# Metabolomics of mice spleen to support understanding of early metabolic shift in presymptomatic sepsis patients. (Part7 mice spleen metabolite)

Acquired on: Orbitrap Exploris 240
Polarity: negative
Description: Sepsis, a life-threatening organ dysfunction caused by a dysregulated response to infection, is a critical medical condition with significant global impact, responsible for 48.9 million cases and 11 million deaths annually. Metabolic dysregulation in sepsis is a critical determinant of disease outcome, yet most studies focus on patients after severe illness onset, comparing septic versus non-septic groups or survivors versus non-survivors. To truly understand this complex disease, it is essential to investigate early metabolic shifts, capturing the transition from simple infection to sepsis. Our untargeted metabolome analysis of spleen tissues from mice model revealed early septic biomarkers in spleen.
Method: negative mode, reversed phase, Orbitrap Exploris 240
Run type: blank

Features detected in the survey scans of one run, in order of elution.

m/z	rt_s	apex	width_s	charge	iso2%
246.908	822	3.0e4	5	-	-
398.887	822	2.9e4	9	-	-
202.929	822	2.9e4	5	-	-
525.771	822	2.9e4	7	-	-
432.182	822	2.4e4	8	-	-
191.932	822	5.0e4	51	-	-
343.893	822	3.3e4	11	-	-
402.851	822	2.6e4	5	-	-
477.778	823	3.4e4	5	-	-
225.905	823	2.6e4	7	-	-
193.839	824	3.9e4	43	-	-
327.906	824	3.8e4	20	-	-
191.946	824	3.4e4	16	-	-
136.872	824	3.2e4	12	-	-
236.880	824	2.6e4	3	-	-
224.909	824	4.3e4	62	-	-
251.915	824	3.5e4	10	-	-
418.846	824	3.4e4	9	-	-
594.838	824	3.2e4	8	-	-
261.881	824	2.7e4	5	-	-
278.890	825	4.6e4	56	-	-
256.868	825	3.6e4	5	-	-
669.749	825	3.5e4	20	-	-
314.848	825	2.6e4	5	-	-
327.831	826	5.4e4	35	-	-
464.164	826	3.5e4	16	-	-
208.977	826	3.4e4	47	-	-
186.853	826	2.7e4	12	-	-
304.916	826	4.7e4	9	-	-
325.907	826	3.5e4	31	-	-
195.904	826	2.6e4	8	-	-
175.962	827	5.8e4	20	-	-
483.792	827	3.5e4	6	-	-
225.905	827	3.0e4	3	-	-
189.940	827	2.5e4	4	-	-
250.884	828	3.6e4	31	-	-
128.871	828	3.3e4	9	-	-
407.879	828	2.6e4	8	-	-
778.712	828	2.5e4	3	-	-
337.876	828	2.5e4	7	-	-
597.790	828	3.4e4	9	-	-
466.796	828	3.2e4	12	-	-
181.977	828	3.2e4	7	-	-
127.867	828	2.9e4	9	-	-
130.984	828	2.8e4	4	-	-
123.911	828	2.8e4	3	-	-
455.786	828	2.7e4	4	-	-
221.842	828	2.7e4	3	-	-
532.809	828	2.6e4	3	-	-
570.846	828	2.4e4	5	-	-
141.936	829	3.6e4	76	-	-
244.884	829	2.9e4	7	-	-
171.947	829	2.9e4	7	-	-
394.817	829	2.9e4	5	-	-
158.893	830	4.5e4	66	-	-
203.074	830	3.7e4	7	-	-
187.873	830	3.4e4	7	-	-
271.874	830	3.1e4	7	-	-
214.880	830	2.7e4	4	-	-
173.876	830	2.4e4	7	-	-
191.937	830	2.4e4	10	-	-
318.891	830	3.7e4	9	-	-
606.788	831	2.8e4	10	-	-
260.981	831	2.6e4	5	-	-
102.934	832	7.2e4	10	-	-
349.867	832	5.4e4	24	-	-
367.877	832	4.2e4	5	-	-
260.902	832	3.8e4	7	-	-
522.776	832	3.8e4	41	-	-
276.896	832	3.3e4	24	-	-
320.834	832	3.2e4	9	-	-
722.793	832	2.5e4	7	-	-
756.741	832	2.3e4	5	-	-
624.707	832	4.2e4	3	-	-
535.807	832	2.8e4	10	-	-
256.920	832	2.7e4	3	-	-
214.926	832	2.7e4	5	-	-
217.859	832	2.6e4	15	-	-
462.878	833	5.7e4	7	-	-
154.974	833	3.9e4	38	-	-
417.849	833	3.7e4	7	-	-
348.839	833	3.3e4	9	-	-
261.889	834	4.1e4	15	-	-
292.883	834	3.6e4	7	-	-
350.858	834	3.1e4	10	-	-
266.896	834	4.0e4	28	-	-
616.769	834	3.9e4	7	-	-
330.899	834	3.1e4	16	-	-
403.849	834	3.0e4	16	-	-
237.959	834	2.9e4	8	-	-
398.887	834	2.6e4	9	-	-
100.905	834	2.5e4	7	-	-
324.846	835	3.3e4	16	-	-
257.906	835	2.3e4	5	-	-
482.811	835	3.4e4	16	-	-
290.890	835	2.9e4	6	-	-
102.934	836	6.7e4	4	-	-
274.960	836	4.8e4	131	-	-
340.203	836	3.4e4	18	-	-
125.870	836	3.2e4	7	-	-
117.000	836	2.9e4	11	-	-
231.871	837	4.4e4	20	-	-
256.868	837	4.2e4	33	-	-
146.884	837	3.7e4	20	-	-
495.792	837	3.7e4	5	-	-
214.880	837	3.1e4	7	-	-
369.877	837	3.0e4	11	-	-
236.879	837	2.6e4	9	-	-
641.777	837	2.6e4	4	-	-
138.899	837	2.4e4	9	-	-
231.924	837	2.4e4	7	-	-
343.893	837	2.6e4	9	-	-
462.878	838	7.3e4	13	-	-
394.817	838	3.7e4	7	-	-
517.779	838	3.5e4	13	-	-
342.825	838	3.4e4	4	-	-
455.786	838	3.2e4	5	-	-
483.792	838	3.0e4	8	-	-
321.872	838	2.6e4	10	-	-
598.854	839	4.9e4	44	-	-
507.876	839	3.8e4	13	-	-
367.877	839	3.8e4	3	-	-
617.768	839	3.4e4	7	-	-
204.974	839	3.2e4	17	-	-
498.850	839	3.2e4	6	-	-
594.838	839	3.0e4	7	-	-
130.939	839	2.8e4	3	-	-
164.895	839	4.8e4	70	-	-
220.945	839	3.1e4	5	-	-
177.952	839	2.7e4	10	-	-
481.793	840	2.6e4	8	-	-
328.891	840	2.5e4	6	-	-
147.939	841	4.2e4	45	-	-
318.798	841	3.9e4	14	-	-
333.864	841	3.7e4	13	-	-
166.994	841	3.5e4	26	-	-
538.801	841	3.1e4	22	-	-
488.808	841	2.6e4	7	-	-
414.851	841	2.5e4	6	-	-
189.889	841	3.7e4	13	-	-
136.872	841	3.2e4	11	-	-
141.936	841	3.0e4	12	-	-
256.921	841	3.0e4	7	-	-
191.843	842	3.7e4	21	-	-
324.908	842	2.9e4	11	-	-
690.750	842	2.8e4	5	-	-
319.890	842	2.7e4	8	-	-
535.807	842	2.7e4	7	-	-
678.798	842	2.4e4	5	-	-
519.778	843	3.9e4	14	-	-
261.881	843	3.1e4	14	-	-
294.880	843	4.2e4	50	-	-
342.854	843	4.2e4	80	-	-
136.906	843	3.4e4	35	-	-
541.824	843	2.9e4	18	-	-
464.803	843	2.7e4	4	-	-
579.811	844	4.2e4	11	-	-
426.829	844	3.2e4	7	-	-
262.888	844	3.0e4	10	-	-
480.793	844	2.3e4	5	-	-
102.933	845	9.3e4	10	-	-
178.904	845	3.3e4	16	-	-
221.954	845	2.5e4	7	-	-
398.887	845	3.0e4	4	-	-
217.872	845	2.9e4	9	-	-
189.940	845	2.9e4	4	-	-
115.957	845	2.5e4	9	-	-
672.780	846	3.6e4	27	-	-
630.765	846	2.4e4	6	-	-
343.893	846	2.3e4	7	-	-
147.947	847	6.2e4	11	-	-
127.942	847	5.1e4	42	-	-
312.837	847	5.0e4	5	-	-
365.884	847	5.0e4	31	-	-
201.867	847	5.0e4	5	-	-
142.929	847	4.1e4	8	-	-
522.776	847	3.8e4	15	-	-
246.908	847	3.2e4	3	-	-
388.890	847	2.4e4	6	-	-
262.858	847	4.0e4	29	-	-
114.949	847	3.3e4	7	-	-
292.883	847	2.9e4	7	-	-
173.876	847	2.7e4	5	-	-
335.881	847	2.7e4	5	-	-
538.826	847	2.6e4	4	-	-
624.707	848	3.7e4	12	-	-
271.874	848	3.7e4	16	-	-
123.911	848	3.3e4	9	-	-
403.850	848	3.0e4	5	-	-
348.839	848	3.0e4	11	-	-
556.720	848	2.9e4	14	-	-
337.876	848	2.8e4	7	-	-
137.896	848	2.7e4	9	-	-
617.767	848	2.6e4	8	-	-
495.791	848	2.4e4	9	-	-
102.934	849	7.5e4	4	-	-
611.718	849	4.9e4	17	-	-
367.877	849	4.6e4	7	-	-
149.004	849	4.5e4	227	-	-
290.890	849	3.8e4	8	-	-
308.864	849	3.6e4	20	-	-
187.097	849	2.9e4	9	-	-
178.961	849	3.9e4	16	-	-
306.924	849	3.7e4	5	-	-
417.849	849	3.4e4	14	-	-
669.749	849	3.0e4	8	-	-
220.945	849	2.9e4	4	-	-
209.928	849	2.8e4	14	-	-
744.784	849	2.7e4	12	-	-
127.867	849	2.6e4	16	-	-
544.819	849	2.5e4	13	-	-
238.858	850	3.8e4	9	-	-
195.855	850	3.5e4	5	-	-
236.879	850	3.5e4	9	-	-
306.908	850	3.4e4	13	-	-
130.984	850	3.1e4	7	-	-
466.795	850	3.1e4	9	-	-
161.885	850	2.5e4	5	-	-
147.935	851	3.8e4	16	-	-
517.779	851	3.2e4	11	-	-
641.776	851	3.0e4	8	-	-
450.842	851	2.9e4	15	-	-
320.834	851	2.8e4	12	-	-
251.915	851	3.9e4	43	-	-
231.939	851	3.0e4	11	-	-
321.889	851	3.0e4	6	-	-
624.754	852	4.8e4	51	-	-
157.863	852	3.5e4	49	-	-
261.889	852	3.4e4	14	-	-
553.876	852	3.4e4	4	-	-
602.765	852	2.2e4	5	-	-
604.792	853	4.9e4	48	-	-
312.172	853	4.4e4	64	-	-
199.887	853	4.0e4	52	-	-
464.803	853	3.9e4	5	-	-
236.920	853	2.7e4	24	-	-
321.872	853	2.6e4	7	-	-
219.846	853	4.4e4	39	-	-
468.816	853	4.1e4	11	-	-
285.853	853	3.9e4	40	-	-
138.899	853	2.8e4	7	-	-
738.767	854	4.0e4	14	-	-
221.842	854	3.6e4	8	-	-
132.959	854	2.5e4	6	-	-
261.881	855	3.2e4	14	-	-
343.893	855	3.0e4	6	-	-
186.853	855	2.8e4	6	-	-
191.946	855	2.7e4	7	-	-
462.878	855	6.8e4	7	-	-
304.915	855	4.4e4	5	-	-
778.711	855	3.7e4	14	-	-
172.830	855	3.6e4	7	-	-
561.865	855	3.0e4	16	-	-
102.942	855	2.8e4	7	-	-
437.814	855	2.6e4	11	-	-
174.926	857	6.4e4	11	-	-
198.932	857	4.7e4	122	-	-
147.947	857	4.4e4	20	-	-
136.906	857	2.8e4	8	-	-
346.864	857	4.1e4	30	-	-
328.891	857	3.3e4	18	-	-
284.878	857	3.3e4	11	-	-
324.846	857	3.0e4	9	-	-
507.876	857	2.9e4	11	-	-
257.906	857	2.5e4	9	-	-
594.839	858	3.4e4	8	-	-
177.952	858	2.8e4	5	-	-
325.906	858	2.8e4	5	-	-
233.890	858	5.2e4	30	-	-
178.904	858	4.4e4	14	-	-
114.949	858	3.6e4	9	-	-
179.903	858	2.7e4	9	-	-
407.879	859	3.5e4	14	-	-
450.843	859	3.2e4	12	-	-
211.912	859	3.0e4	7	-	-
173.876	859	2.7e4	9	-	-
468.817	859	2.5e4	5	-	-
193.997	860	3.1e4	4	-	-
321.889	860	2.5e4	4	-	-
166.994	860	3.4e4	15	-	-
101.981	860	3.0e4	19	-	-
535.807	860	2.8e4	11	-	-
672.780	861	3.7e4	14	-	-
327.906	861	3.6e4	17	-	-
455.787	861	3.4e4	12	-	-
290.890	861	3.0e4	8	-	-
541.824	862	3.7e4	4	-	-
385.163	862	2.7e4	5	-	-
793.691	862	4.8e4	135	-	-
404.954	862	3.8e4	20	-	-
324.908	862	3.5e4	10	-	-
465.166	863	5.0e4	12	-	-
414.851	863	3.5e4	12	-	-
579.812	863	2.8e4	5	-	-
518.831	864	4.4e4	105	-	-
419.239	864	3.8e4	10	-	-
147.942	864	3.6e4	18	-	-
235.827	864	2.7e4	7	-	-
238.858	864	2.5e4	5	-	-
440.155	864	5.6e4	12	-	-
501.155	864	5.3e4	17	-	-
542.180	864	4.3e4	10	-	-
404.161	864	4.0e4	9	-	-
230.905	864	3.4e4	9	-	-
330.899	864	3.3e4	7	-	-
217.872	864	3.3e4	20	-	-
594.838	864	3.2e4	6	-	-
276.896	864	3.1e4	19	-	-
517.779	864	3.0e4	14	-	-
624.708	864	2.9e4	9	-	-
444.106	865	8.1e4	16	-	-
466.161	865	7.9e4	10	-	-
473.191	865	6.5e4	16	-	-
445.239	865	6.1e4	16	-	-
461.216	865	5.0e4	13	-	-
192.890	865	4.7e4	222	-	-
308.864	865	4.3e4	12	-	-
199.894	865	4.1e4	5	-	-
187.097	865	3.5e4	7	-	-
340.203	865	3.5e4	27	-	-
575.125	866	7.6e4	9	-	-
470.198	866	7.3e4	11	-	-
462.878	866	6.9e4	20	-	-
487.170	866	6.8e4	14	-	-
712.459	866	5.6e4	10	-	-
610.810	866	5.1e4	89	-	-
565.096	866	4.4e4	7	-	-
582.881	866	3.4e4	29	-	-
174.952	866	3.2e4	11	-	-
343.893	866	2.7e4	5	-	-
500.155	866	4.8e4	12	-	-
159.887	866	3.6e4	11	-	-
146.884	866	3.5e4	23	-	-
587.126	866	3.4e4	5	-	-
463.162	866	3.1e4	6	-	-
402.164	867	9.1e4	12	-	-
383.190	867	8.9e4	12	-	-
503.156	867	7.7e4	13	-	-
102.934	867	7.7e4	3	-	-
446.103	867	6.6e4	12	-	-
633.167	867	6.1e4	12	-	-
519.778	867	3.7e4	9	-	-
325.907	867	3.6e4	19	-	-
472.197	867	3.2e4	9	-	-
157.881	867	3.2e4	10	-	-
75.009	867	2.7e4	12	-	-
191.937	867	2.6e4	6	-	-
456.132	868	8.5e4	13	-	-
442.152	868	4.8e4	8	-	-
463.890	868	4.3e4	37	-	-
502.157	868	4.1e4	14	-	-
505.157	868	3.9e4	7	-	-
191.843	868	3.8e4	10	-	-
477.141	868	3.6e4	7	-	-
219.845	868	3.3e4	7	-	-
248.922	868	3.1e4	16	-	-
422.230	868	3.0e4	8	-	-
155.897	868	3.6e4	7	-	-
133.904	868	3.5e4	13	-	-
342.825	868	3.0e4	22	-	-
261.881	868	2.9e4	10	-	-
236.880	868	2.6e4	7	-	-
475.196	869	8.6e4	13	-	-
497.156	869	4.6e4	12	-	-
553.876	869	3.2e4	7	-	-
123.911	869	3.2e4	7	-	-
136.892	869	3.2e4	8	-	-
127.867	869	3.0e4	7	-	-
507.835	869	2.8e4	7	-	-
294.880	870	3.8e4	11	-	-
641.777	870	3.8e4	3	-	-
437.814	870	3.3e4	12	-	-
290.890	870	3.2e4	4	-	-
134.988	870	3.2e4	9	-	-
137.896	870	2.7e4	7	-	-
372.901	870	4.6e4	47	-	-
624.755	870	4.0e4	5	-	-
417.849	870	3.3e4	13	-	-
384.874	871	4.2e4	64	-	-
550.799	871	3.6e4	8	-	-
147.939	872	3.6e4	14	-	-
220.945	872	3.2e4	6	-	-
236.920	872	3.0e4	15	-	-
657.717	872	2.5e4	6	-	-
102.934	872	8.0e4	14	-	-
136.872	872	5.3e4	36	-	-
619.767	872	3.5e4	11	-	-
644.850	873	3.6e4	3	-	-
191.946	873	3.0e4	14	-	-
216.870	874	4.3e4	32	-	-
350.858	874	3.8e4	15	-	-
246.908	874	3.4e4	23	-	-
173.876	874	3.4e4	7	-	-
189.940	874	2.9e4	14	-	-
217.859	874	2.5e4	5	-	-
228.897	874	3.2e4	24	-	-
414.851	874	3.1e4	4	-	-
314.848	874	2.8e4	7	-	-
388.890	874	2.6e4	14	-	-
398.887	875	3.6e4	7	-	-
